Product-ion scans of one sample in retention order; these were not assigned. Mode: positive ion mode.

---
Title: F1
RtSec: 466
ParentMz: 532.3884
moz: [83.0911, 154.1158, 184.1061, 221.2265, 234.8654, 249.0942, 258.2887, 331.2699, 373.2306, 450.0372, 489.4763, 519.1683, 530.3657, 532.3963]
relInt: [22, 21, 19, 25, 21, 21, 21, 20, 23, 21, 22, 22, 21, 100]

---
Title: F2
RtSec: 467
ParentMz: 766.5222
moz: [95.0576, 102.0683, 184.0721, 186.0770, 277.2218, 313.2700, 351.2506, 437.2144, 467.3677, 507.4019, 508.4095, 589.4803, 590.4800, 607.4977]
relInt: [16, 18, 56, 20, 24, 18, 24, 15, 18, 100, 43, 84, 38, 43]

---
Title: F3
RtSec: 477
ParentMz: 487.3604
moz: [110.0697, 121.0677, 125.0567, 156.1485, 164.0201, 184.0738, 223.0546, 245.1072, 252.2731, 317.2073, 337.2265, 443.3405, 447.3257, 487.3591]
relInt: [12, 12, 12, 10, 11, 9, 10, 11, 10, 9, 11, 9, 11, 100]

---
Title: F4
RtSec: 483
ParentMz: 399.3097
moz: [124.9945, 130.1424, 151.1076, 175.1182, 202.1062, 270.1101, 283.2894, 296.2999, 307.9398, 317.1328, 328.0865, 340.3327, 397.3293, 399.3077]
relInt: [17, 13, 13, 12, 25, 14, 14, 17, 14, 14, 13, 16, 13, 100]

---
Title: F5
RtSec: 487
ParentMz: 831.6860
moz: [184.0745, 185.0772, 265.2578, 385.2462, 453.2224, 477.2787, 512.2120, 533.0242, 568.5262, 577.1184, 652.6053, 689.6974, 690.6464, 831.6932]
relInt: [100, 24, 8, 7, 7, 7, 7, 7, 7, 8, 9, 7, 12, 17]

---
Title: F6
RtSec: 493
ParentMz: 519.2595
moz: [137.1300, 176.1511, 184.0739, 223.1467, 224.2378, 251.0434, 293.1299, 307.1079, 308.1215, 363.1747, 364.1772, 368.2666, 475.3008, 519.2601]
relInt: [10, 9, 8, 9, 8, 14, 10, 16, 7, 13, 16, 9, 9, 100]

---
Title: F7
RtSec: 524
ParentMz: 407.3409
moz: [86.0617, 86.0986, 98.9852, 120.9868, 125.0012, 139.0735, 172.9966, 182.0830, 184.0733, 195.0901, 211.2246, 264.2646, 317.0197, 407.3401]
relInt: [6, 6, 6, 6, 5, 5, 5, 15, 15, 9, 5, 8, 8, 100]

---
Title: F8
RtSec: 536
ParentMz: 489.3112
moz: [53.9807, 123.8459, 139.0735, 183.7962, 187.1259, 209.1170, 268.1113, 299.1400, 307.1068, 369.3239, 379.3033, 413.3249, 425.2508, 489.3104]
relInt: [5, 4, 7, 5, 5, 5, 4, 4, 5, 5, 5, 5, 4, 100]

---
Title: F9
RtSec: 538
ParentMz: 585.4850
moz: [82.0651, 97.0996, 109.0986, 197.0805, 252.2691, 264.2681, 339.2117, 410.3439, 424.3742, 473.3786, 543.3479, 551.4935, 558.0169, 585.4832]
relInt: [17, 16, 15, 15, 23, 65, 15, 16, 16, 17, 18, 19, 15, 100]

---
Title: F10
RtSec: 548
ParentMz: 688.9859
moz: [115.0736, 117.0887, 146.1110, 166.1221, 176.1510, 184.0733, 217.1066, 233.1720, 234.1759, 390.7712, 406.3268, 603.4382, 685.4395, 686.4650]
relInt: [12, 19, 12, 11, 10, 100, 9, 18, 13, 10, 9, 10, 15, 17]

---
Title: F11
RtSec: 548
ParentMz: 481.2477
moz: [85.0634, 130.0972, 183.0318, 185.0814, 275.0812, 291.0815, 324.2707, 335.3241, 362.0222, 405.2089, 425.1829, 425.2390, 426.1931, 481.2459]
relInt: [6, 5, 5, 5, 10, 8, 4, 5, 4, 5, 11, 5, 5, 100]

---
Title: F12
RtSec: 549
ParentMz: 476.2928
moz: [91.0787, 146.0601, 251.0393, 263.0528, 281.3493, 291.0755, 292.0807, 303.2284, 347.1416, 348.1430, 403.2030, 404.2068, 405.2030, 459.2669]
relInt: [7, 7, 7, 7, 7, 23, 17, 7, 56, 19, 100, 10, 9, 8]

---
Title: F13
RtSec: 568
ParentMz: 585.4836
moz: [84.0833, 102.0662, 115.0762, 117.0959, 137.1344, 184.0682, 199.2226, 219.1722, 275.1052, 303.2297, 309.1302, 426.1566, 518.1357, 585.4834]
relInt: [15, 14, 13, 13, 16, 12, 16, 32, 14, 30, 15, 13, 13, 100]

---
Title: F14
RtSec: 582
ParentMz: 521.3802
moz: [81.0687, 115.0784, 117.0680, 265.1735, 284.9312, 287.2141, 314.2859, 377.3036, 378.2929, 405.2916, 406.2845, 518.3668, 518.4725, 521.3815]
relInt: [12, 13, 12, 11, 11, 15, 11, 12, 14, 16, 13, 12, 16, 100]

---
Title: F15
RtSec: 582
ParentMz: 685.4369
moz: [95.0866, 153.1204, 157.1261, 173.0645, 184.0737, 264.2647, 297.1970, 303.2347, 483.3604, 517.3354, 679.4461, 682.3353, 682.5706, 685.4305]
relInt: [22, 18, 18, 19, 31, 34, 18, 25, 18, 18, 18, 19, 27, 100]

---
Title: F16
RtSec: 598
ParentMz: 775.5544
moz: [115.0777, 117.0912, 175.1319, 184.0739, 186.1254, 215.1445, 229.1398, 233.1743, 289.1891, 447.3102, 633.5723, 756.5528, 757.5602, 773.5488]
relInt: [15, 30, 45, 100, 29, 14, 14, 27, 18, 16, 14, 30, 28, 14]

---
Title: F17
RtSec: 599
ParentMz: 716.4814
moz: [87.0440, 175.1334, 184.0735, 189.1160, 200.1158, 203.1252, 229.1428, 233.1764, 261.1692, 573.4891, 575.5071, 576.4946, 577.5123, 714.6586]
relInt: [18, 29, 100, 12, 18, 28, 11, 13, 16, 22, 18, 23, 14, 12]

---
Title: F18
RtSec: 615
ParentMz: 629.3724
moz: [94.9918, 119.9157, 163.1431, 207.0106, 219.2001, 264.2700, 265.1930, 309.3195, 361.1639, 390.3786, 459.3671, 466.3766, 627.4536, 629.3733]
relInt: [22, 18, 17, 18, 17, 28, 17, 19, 17, 17, 20, 17, 18, 100]

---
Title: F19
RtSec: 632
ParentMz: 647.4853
moz: [115.0892, 263.2512, 264.2677, 265.2705, 282.2799, 313.2772, 335.2216, 337.2375, 391.2557, 583.4731, 604.5424, 619.2891, 645.4684, 647.4865]
relInt: [11, 10, 33, 25, 17, 9, 20, 19, 18, 10, 11, 10, 15, 100]

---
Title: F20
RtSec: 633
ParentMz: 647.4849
moz: [123.1148, 252.2669, 252.3017, 264.2687, 282.2748, 307.1940, 334.2036, 335.2192, 336.2162, 391.2516, 644.5315, 645.4745, 645.5940, 647.4864]
relInt: [8, 12, 8, 10, 9, 9, 8, 13, 8, 8, 9, 13, 9, 100]

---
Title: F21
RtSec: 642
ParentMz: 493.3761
moz: [152.0669, 241.1242, 322.1793, 330.8104, 348.2922, 357.1475, 405.3310, 406.3268, 433.3228, 434.3208, 435.3291, 451.3354, 454.3952, 493.3728]
relInt: [17, 16, 13, 13, 15, 15, 100, 16, 24, 17, 19, 15, 14, 20]

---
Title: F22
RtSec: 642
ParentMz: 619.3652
moz: [228.9774, 236.2399, 264.2668, 273.7880, 331.9466, 393.9740, 416.9548, 455.9892, 475.9947, 477.9902, 540.0068, 558.0126, 617.5124, 619.3685]
relInt: [30, 26, 100, 21, 21, 34, 30, 29, 38, 78, 91, 53, 25, 87]

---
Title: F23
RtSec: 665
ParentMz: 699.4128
moz: [86.0966, 151.1099, 157.1211, 184.0731, 184.1047, 195.0057, 264.2716, 460.2189, 490.5145, 578.3986, 631.4857, 643.5226, 697.6016, 699.4112]
relInt: [7, 8, 9, 88, 9, 8, 20, 8, 7, 8, 19, 8, 7, 100]

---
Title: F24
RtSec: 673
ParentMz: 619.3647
moz: [123.1193, 262.2514, 264.2668, 289.9435, 304.0042, 393.9707, 413.9809, 415.9826, 515.4706, 540.0050, 605.3154, 616.5406, 617.5280, 619.3641]
relInt: [18, 38, 42, 23, 18, 27, 21, 19, 20, 100, 18, 20, 26, 54]

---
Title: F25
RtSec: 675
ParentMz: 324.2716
moz: [99.0153, 100.0023, 100.0242, 101.0267, 112.0205, 114.0423, 126.0361, 158.9655, 186.2173, 192.0910, 205.0844, 268.0982, 269.0234, 324.2689]
relInt: [13, 7, 5, 6, 24, 4, 6, 4, 5, 5, 7, 4, 3, 100]

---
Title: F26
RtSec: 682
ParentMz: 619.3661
moz: [262.2526, 263.2535, 282.2823, 291.9274, 393.9592, 413.9829, 415.9769, 455.9841, 475.9867, 477.9964, 540.0066, 558.0054, 558.0857, 619.3698]
relInt: [63, 42, 33, 43, 46, 47, 33, 59, 43, 83, 75, 44, 33, 100]

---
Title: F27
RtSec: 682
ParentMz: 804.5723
moz: [99.0801, 138.0486, 146.9773, 184.0726, 185.0758, 197.0934, 282.9918, 331.2447, 340.2668, 371.2468, 534.4434, 621.4953, 802.5462, 804.5670]
relInt: [15, 12, 14, 100, 13, 12, 12, 12, 15, 12, 15, 14, 12, 12]

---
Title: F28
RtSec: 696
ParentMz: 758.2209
moz: [149.0442, 184.0745, 239.0937, 281.0517, 282.0553, 299.0592, 301.0596, 355.0677, 357.0626, 359.0306, 415.0351, 416.0406, 429.0917, 503.1072]
relInt: [19, 100, 33, 33, 18, 52, 17, 29, 13, 22, 19, 16, 14, 19]

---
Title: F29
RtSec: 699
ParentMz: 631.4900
moz: [113.0997, 243.1226, 280.2431, 289.2797, 313.0504, 313.2791, 319.2260, 355.2870, 375.2398, 483.4000, 628.4048, 629.4766, 629.5327, 631.4904]
relInt: [10, 9, 10, 12, 13, 9, 29, 10, 9, 12, 11, 14, 10, 100]

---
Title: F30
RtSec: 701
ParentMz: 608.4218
moz: [133.0868, 153.1257, 209.1931, 251.2353, 252.2357, 280.2635, 313.2780, 321.2425, 421.3214, 422.4319, 568.9968, 605.3906, 605.4775, 608.4166]
relInt: [12, 13, 12, 13, 11, 11, 21, 11, 12, 13, 15, 24, 15, 100]

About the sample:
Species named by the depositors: Homo sapiens
MS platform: maXis
Preparation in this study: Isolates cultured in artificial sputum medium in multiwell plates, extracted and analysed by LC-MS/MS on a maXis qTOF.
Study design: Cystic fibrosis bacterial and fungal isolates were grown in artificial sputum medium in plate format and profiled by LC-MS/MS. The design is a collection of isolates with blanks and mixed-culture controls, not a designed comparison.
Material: culture
Medium: artificial sputum medium
Data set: CF Strains ASM Media
